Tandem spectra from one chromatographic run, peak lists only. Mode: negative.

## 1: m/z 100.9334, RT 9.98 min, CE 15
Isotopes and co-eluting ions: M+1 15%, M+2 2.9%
• 83.931 → 100

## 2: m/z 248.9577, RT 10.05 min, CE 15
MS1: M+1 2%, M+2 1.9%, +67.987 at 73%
• 113.924 → 27
• 116.927 → 88
• 145.879 → 50
• 181.031 → 100

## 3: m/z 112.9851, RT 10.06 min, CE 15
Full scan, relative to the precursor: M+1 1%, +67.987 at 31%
• 67.432 → 12
• 97.931 → 15
• 99.925 → 100
• 100.689 → 8

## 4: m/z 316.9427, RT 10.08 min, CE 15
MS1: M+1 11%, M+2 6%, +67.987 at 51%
• 104.940 → 41
• 116.928 → 91
• 132.998 → 83
• 134.895 → 46
• 137.025 → 33
• 150.995 → 76
• 153.013 → 100
• 173.081 → 57
• 191.959 → 46
• 199.850 → 43
• 200.853 → 61
• 216.985 → 61
• 258.247 → 50
• 275.200 → 70

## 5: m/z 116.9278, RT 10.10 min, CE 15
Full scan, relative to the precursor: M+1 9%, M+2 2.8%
• 71.988 → 3
• 85.869 → 3
• 88.925 → 3
• 99.926 → 100
• 100.925 → 13
• 101.924 → 5
• 112.861 → 5
• 116.928 → 30

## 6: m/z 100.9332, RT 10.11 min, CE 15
• 83.931 → 22
• 100.934 → 100

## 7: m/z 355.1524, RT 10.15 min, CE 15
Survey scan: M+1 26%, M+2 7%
• 84.937 → 8
• 87.009 → 6
• 99.926 → 15
• 100.934 → 15
• 101.933 → 8
• 116.928 → 56
• 117.927 → 10
• 180.026 → 6
• 206.897 → 9
• 225.216 → 5
• 262.331 → 5
• 293.155 → 13
• 311.159 → 8
• 355.152 → 100

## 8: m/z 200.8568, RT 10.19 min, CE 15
• 67.088 → 56
• 99.924 → 71
• 99.927 → 100
• 101.933 → 31
• 121.080 → 18
• 200.859 → 19

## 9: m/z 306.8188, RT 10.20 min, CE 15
• 96.961 → 53
• 99.924 → 39
• 115.922 → 28
• 136.916 → 19
• 167.032 → 25
• 186.899 → 48
• 200.171 → 29
• 236.071 → 20
• 238.834 → 100
• 238.838 → 43
• 239.830 → 32
• 240.837 → 26
• 267.760 → 17
• 292.827 → 16

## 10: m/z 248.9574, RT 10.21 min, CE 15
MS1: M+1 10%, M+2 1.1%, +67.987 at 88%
• 61.031 → 100
• 64.560 → 34
• 126.934 → 46
• 169.064 → 46

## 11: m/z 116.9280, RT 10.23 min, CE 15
• 56.040 → 10
• 56.894 → 7
• 69.092 → 8
• 80.987 → 5
• 90.904 → 8
• 99.926 → 100
• 100.925 → 20
• 100.928 → 22
• 101.128 → 7
• 101.924 → 8
• 116.927 → 29

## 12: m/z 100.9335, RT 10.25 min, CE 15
• 83.931 → 81
• 92.045 → 40
• 100.932 → 100

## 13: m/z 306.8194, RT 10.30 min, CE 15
• 96.959 → 67
• 96.964 → 11
• 97.931 → 11
• 98.935 → 10
• 100.120 → 19
• 102.955 → 9
• 115.920 → 23
• 116.926 → 19
• 199.169 → 73
• 237.059 → 11
• 238.832 → 100
• 239.831 → 10
• 239.836 → 35
• 240.831 → 12

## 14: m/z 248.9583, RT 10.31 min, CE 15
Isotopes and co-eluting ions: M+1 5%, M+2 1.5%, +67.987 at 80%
• 85.961 → 44
• 99.928 → 24
• 106.043 → 34
• 116.929 → 50
• 120.021 → 100
• 120.948 → 34
• 123.044 → 33
• 175.965 → 39

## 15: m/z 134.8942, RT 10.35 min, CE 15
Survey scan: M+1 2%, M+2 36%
• 93.295 → 60
• 99.926 → 100
• 134.891 → 65
• 134.896 → 65

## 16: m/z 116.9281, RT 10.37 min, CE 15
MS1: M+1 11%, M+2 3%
• 69.073 → 9
• 69.924 → 8
• 70.088 → 7
• 99.925 → 100
• 106.853 → 8
• 107.852 → 12
• 116.927 → 10

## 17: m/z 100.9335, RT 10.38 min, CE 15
• 99.926 → 100
• 100.698 → 13
• 100.927 → 12
• 100.935 → 9

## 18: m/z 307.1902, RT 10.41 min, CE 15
• 96.959 → 32
• 96.962 → 39
• 99.923 → 17
• 115.921 → 55
• 146.022 → 13
• 155.107 → 7
• 183.011 → 26
• 199.164 → 13
• 200.170 → 15
• 205.046 → 13
• 238.834 → 100
• 239.835 → 22
• 303.233 → 13
• 307.190 → 71

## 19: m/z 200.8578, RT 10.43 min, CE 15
• 71.960 → 32
• 99.926 → 93
• 120.027 → 12
• 121.150 → 22
• 123.051 → 12
• 143.049 → 16
• 158.185 → 22
• 159.952 → 22
• 190.014 → 18
• 193.929 → 20
• 195.193 → 22
• 198.774 → 24
• 200.859 → 100

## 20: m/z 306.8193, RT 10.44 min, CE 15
• 79.957 → 18
• 96.960 → 100
• 101.990 → 28
• 112.985 → 20
• 116.926 → 20
• 123.010 → 30
• 183.011 → 44
• 199.170 → 82
• 200.175 → 18
• 208.049 → 19
• 238.830 → 52
• 238.836 → 98
• 239.831 → 57
• 253.233 → 30

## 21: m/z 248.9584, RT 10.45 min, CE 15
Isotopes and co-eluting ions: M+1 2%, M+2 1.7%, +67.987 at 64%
• 112.984 → 55
• 116.928 → 59
• 141.924 → 37
• 160.138 → 37
• 162.045 → 100
• 209.954 → 63

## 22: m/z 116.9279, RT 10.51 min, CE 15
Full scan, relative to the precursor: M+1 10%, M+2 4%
• 84.080 → 10
• 85.022 → 10
• 96.941 → 9
• 98.994 → 22
• 99.927 → 100
• 101.923 → 6
• 108.032 → 6
• 116.929 → 23

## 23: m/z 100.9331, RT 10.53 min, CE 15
• 99.926 → 100
• 100.935 → 20
• 100.964 → 11

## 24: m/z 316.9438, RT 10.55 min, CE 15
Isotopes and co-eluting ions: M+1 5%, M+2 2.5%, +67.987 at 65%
• 112.984 → 56
• 135.893 → 47
• 159.888 → 48
• 159.894 → 13
• 172.998 → 24
• 173.035 → 43
• 216.967 → 100
• 219.988 → 29
• 238.285 → 31
• 272.047 → 33
• 274.885 → 44
• 287.940 → 100
• 298.802 → 26

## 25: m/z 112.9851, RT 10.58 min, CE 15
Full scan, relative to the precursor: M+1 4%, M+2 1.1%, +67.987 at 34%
• 54.203 → 53
• 75.049 → 47
• 99.925 → 100
• 100.044 → 59
• 100.172 → 47

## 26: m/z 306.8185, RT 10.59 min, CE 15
• 95.952 → 26
• 96.960 → 48
• 145.065 → 13
• 170.064 → 13
• 195.137 → 11
• 199.166 → 30
• 200.171 → 19
• 223.045 → 26
• 238.831 → 100
• 239.178 → 17
• 239.832 → 53
• 240.826 → 15
• 245.191 → 10
• 247.277 → 17

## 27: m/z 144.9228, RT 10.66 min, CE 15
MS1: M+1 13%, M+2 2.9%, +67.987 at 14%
• 100.932 → 100

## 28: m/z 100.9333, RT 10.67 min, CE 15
• 83.932 → 15
• 100.933 → 100

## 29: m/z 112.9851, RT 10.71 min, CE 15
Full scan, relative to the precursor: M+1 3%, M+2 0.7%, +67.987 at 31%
• 97.929 → 68
• 99.925 → 100

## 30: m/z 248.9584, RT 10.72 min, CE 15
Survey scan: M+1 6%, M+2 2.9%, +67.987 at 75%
• 79.017 → 54
• 161.998 → 81
• 221.952 → 100
• 235.110 → 65

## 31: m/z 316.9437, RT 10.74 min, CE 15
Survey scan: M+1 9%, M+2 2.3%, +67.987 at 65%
• 100.932 → 17
• 112.984 → 22
• 116.928 → 100
• 134.896 → 14
• 136.891 → 29
• 161.970 → 15
• 196.064 → 19
• 250.065 → 22

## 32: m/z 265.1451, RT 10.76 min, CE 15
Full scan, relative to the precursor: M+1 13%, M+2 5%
• 55.031 → 1
• 79.957 → 5
• 81.954 → 1
• 84.995 → 2
• 95.952 → 5
• 96.960 → 40
• 98.953 → 2
• 108.960 → 2
• 137.992 → 2
• 144.886 → 2
• 145.152 → 2
• 216.196 → 2
• 252.924 → 2
• 265.145 → 100

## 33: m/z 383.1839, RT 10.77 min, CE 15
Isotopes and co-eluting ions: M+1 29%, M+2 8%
• 99.925 → 27
• 116.928 → 37
• 117.929 → 7
• 124.006 → 7
• 183.009 → 9
• 184.011 → 10
• 199.095 → 8
• 253.249 → 8
• 321.176 → 11
• 339.187 → 7
• 339.196 → 35
• 340.196 → 17
• 367.191 → 8
• 383.183 → 100

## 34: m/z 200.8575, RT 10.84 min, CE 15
• 89.008 → 31
• 99.926 → 100
• 100.923 → 35
• 104.058 → 51
• 104.961 → 43
• 106.055 → 50
• 113.108 → 20
• 119.095 → 27
• 122.069 → 22
• 141.143 → 28
• 160.910 → 18
• 160.970 → 25
• 163.092 → 20
• 188.240 → 25

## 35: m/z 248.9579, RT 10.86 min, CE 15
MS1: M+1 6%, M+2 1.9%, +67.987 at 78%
• 107.030 → 100
• 127.016 → 44
• 173.017 → 44
• 182.995 → 42
• 234.112 → 42

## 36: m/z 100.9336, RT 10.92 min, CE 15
• 54.028 → 31
• 83.932 → 24
• 100.932 → 100

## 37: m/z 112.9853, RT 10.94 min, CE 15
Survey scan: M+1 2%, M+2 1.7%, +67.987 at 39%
• 75.767 → 97
• 75.869 → 87
• 99.926 → 87
• 100.110 → 100

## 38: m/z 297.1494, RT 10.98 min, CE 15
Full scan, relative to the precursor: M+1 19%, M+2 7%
• 79.958 → 2
• 84.939 → 2
• 119.051 → 8
• 148.117 → 2
• 183.011 → 100
• 184.014 → 7
• 185.007 → 7
• 197.027 → 3
• 228.291 → 4
• 231.862 → 3
• 233.756 → 2
• 261.889 → 2
• 266.276 → 2
• 297.149 → 55

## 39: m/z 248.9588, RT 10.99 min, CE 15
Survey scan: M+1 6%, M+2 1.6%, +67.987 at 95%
• 52.068 → 61
• 112.988 → 34
• 119.943 → 36
• 155.021 → 100
• 161.046 → 57
• 176.967 → 39
• 231.007 → 36
• 241.050 → 32

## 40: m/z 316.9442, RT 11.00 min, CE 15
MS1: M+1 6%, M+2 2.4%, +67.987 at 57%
• 112.984 → 93
• 116.925 → 36
• 135.965 → 48
• 145.052 → 100
• 183.076 → 50
• 223.830 → 66
• 236.841 → 48
• 244.111 → 36
• 272.227 → 55

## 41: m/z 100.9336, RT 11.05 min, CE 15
• 83.927 → 16
• 83.931 → 100
• 100.934 → 98
• 100.937 → 30

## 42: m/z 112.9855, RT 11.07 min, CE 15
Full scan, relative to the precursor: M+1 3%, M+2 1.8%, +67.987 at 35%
• 99.926 → 100
• 100.177 → 41

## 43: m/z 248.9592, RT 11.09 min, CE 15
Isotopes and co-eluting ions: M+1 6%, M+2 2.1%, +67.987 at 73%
• 54.034 → 68
• 64.936 → 66
• 67.050 → 62
• 99.930 → 52
• 101.865 → 57
• 117.896 → 89
• 130.029 → 50
• 155.113 → 100
• 165.067 → 52
• 168.937 → 57
• 187.963 → 79
• 216.228 → 45
• 236.863 → 54
• 244.164 → 79

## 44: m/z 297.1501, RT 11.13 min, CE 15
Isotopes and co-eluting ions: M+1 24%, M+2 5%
• 57.981 → 2
• 119.026 → 2
• 119.048 → 14
• 167.106 → 2
• 173.059 → 2
• 183.012 → 87
• 184.012 → 5
• 184.019 → 3
• 185.006 → 2
• 227.996 → 2
• 239.831 → 2
• 260.162 → 2
• 281.001 → 2
• 297.150 → 100

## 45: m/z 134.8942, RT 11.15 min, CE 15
• 99.921 → 49
• 99.926 → 100
• 101.156 → 33
• 134.894 → 25

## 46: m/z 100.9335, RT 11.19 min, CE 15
• 99.926 → 100
• 99.991 → 33
• 100.925 → 30
• 100.932 → 77

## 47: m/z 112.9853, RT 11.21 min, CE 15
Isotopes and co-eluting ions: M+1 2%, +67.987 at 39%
• 99.925 → 100
• 101.069 → 33

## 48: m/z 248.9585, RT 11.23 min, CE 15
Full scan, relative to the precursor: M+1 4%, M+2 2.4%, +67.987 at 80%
• 78.078 → 39
• 116.928 → 100
• 121.124 → 38
• 146.953 → 26
• 147.902 → 37
• 151.920 → 39
• 199.925 → 23
• 212.838 → 19
• 220.097 → 32
• 222.988 → 17
• 226.058 → 48
• 227.274 → 22
• 231.010 → 36
• 244.825 → 17

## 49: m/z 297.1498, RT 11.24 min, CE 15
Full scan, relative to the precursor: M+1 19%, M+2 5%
• 116.927 → 6
• 119.050 → 13
• 170.004 → 4
• 170.009 → 2
• 183.011 → 100
• 183.224 → 2
• 184.012 → 6
• 197.029 → 2
• 201.848 → 3
• 237.022 → 3
• 237.219 → 2
• 240.133 → 2
• 255.105 → 5
• 297.152 → 64

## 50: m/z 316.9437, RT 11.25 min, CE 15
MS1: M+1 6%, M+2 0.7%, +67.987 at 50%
• 96.961 → 54
• 101.935 → 33
• 112.985 → 26
• 114.935 → 46
• 119.953 → 33
• 134.893 → 32
• 148.092 → 68
• 150.003 → 42
• 163.005 → 33
• 176.930 → 100
• 233.065 → 88
• 258.987 → 25
• 271.224 → 30

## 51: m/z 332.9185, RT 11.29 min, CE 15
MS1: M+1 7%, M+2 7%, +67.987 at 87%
• 61.987 → 24
• 73.041 → 33
• 96.960 → 23
• 103.038 → 40
• 103.127 → 15
• 112.986 → 34
• 116.930 → 82
• 245.962 → 20
• 265.050 → 29
• 265.140 → 47
• 265.146 → 100
• 265.184 → 22
• 293.994 → 16
• 314.838 → 24

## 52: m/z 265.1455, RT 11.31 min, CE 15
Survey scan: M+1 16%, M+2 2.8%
• 57.070 → 8
• 67.093 → 7
• 79.957 → 13
• 96.960 → 60
• 98.955 → 14
• 133.958 → 6
• 138.162 → 12
• 165.018 → 9
• 167.955 → 6
• 186.845 → 6
• 221.824 → 6
• 245.198 → 6
• 250.967 → 12
• 265.145 → 100

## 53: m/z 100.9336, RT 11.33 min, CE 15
• 77.997 → 77
• 100.933 → 100

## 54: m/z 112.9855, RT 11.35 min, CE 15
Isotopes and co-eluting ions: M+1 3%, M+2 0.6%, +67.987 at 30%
• 99.927 → 100

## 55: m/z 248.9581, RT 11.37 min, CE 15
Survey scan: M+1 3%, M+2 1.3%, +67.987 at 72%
• 50.991 → 44
• 73.975 → 69
• 111.011 → 74
• 120.031 → 35
• 149.006 → 37
• 162.032 → 35
• 177.115 → 100
• 191.092 → 57
• 207.193 → 63
• 210.987 → 41
• 225.785 → 43
• 228.226 → 35
• 240.989 → 56
• 246.925 → 46

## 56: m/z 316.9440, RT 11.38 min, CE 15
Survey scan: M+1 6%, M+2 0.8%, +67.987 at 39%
• 100.909 → 17
• 112.986 → 38
• 116.927 → 100
• 132.033 → 17
• 151.052 → 22
• 159.891 → 32
• 197.853 → 25
• 298.984 → 24

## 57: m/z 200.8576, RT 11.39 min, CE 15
• 99.927 → 100
• 158.919 → 11
• 183.879 → 11
• 200.859 → 43

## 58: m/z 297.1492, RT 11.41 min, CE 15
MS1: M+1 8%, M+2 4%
• 119.051 → 15
• 164.973 → 3
• 173.021 → 2
• 183.011 → 100
• 183.040 → 2
• 183.197 → 4
• 184.015 → 11
• 184.157 → 8
• 197.028 → 2
• 213.056 → 2
• 253.245 → 3
• 270.062 → 3
• 292.965 → 2
• 297.149 → 93

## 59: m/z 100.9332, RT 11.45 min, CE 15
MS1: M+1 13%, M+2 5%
• 50.035 → 39
• 74.040 → 52
• 83.929 → 78
• 92.016 → 42
• 100.934 → 100

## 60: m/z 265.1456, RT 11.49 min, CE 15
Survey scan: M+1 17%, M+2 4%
• 85.030 → 3
• 95.951 → 5
• 96.960 → 26
• 98.964 → 5
• 99.927 → 4
• 134.005 → 6
• 157.921 → 6
• 165.976 → 9
• 166.951 → 5
• 197.058 → 5
• 198.948 → 3
• 199.848 → 8
• 205.933 → 4
• 265.144 → 100

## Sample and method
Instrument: Waters SYNAPT G2-S
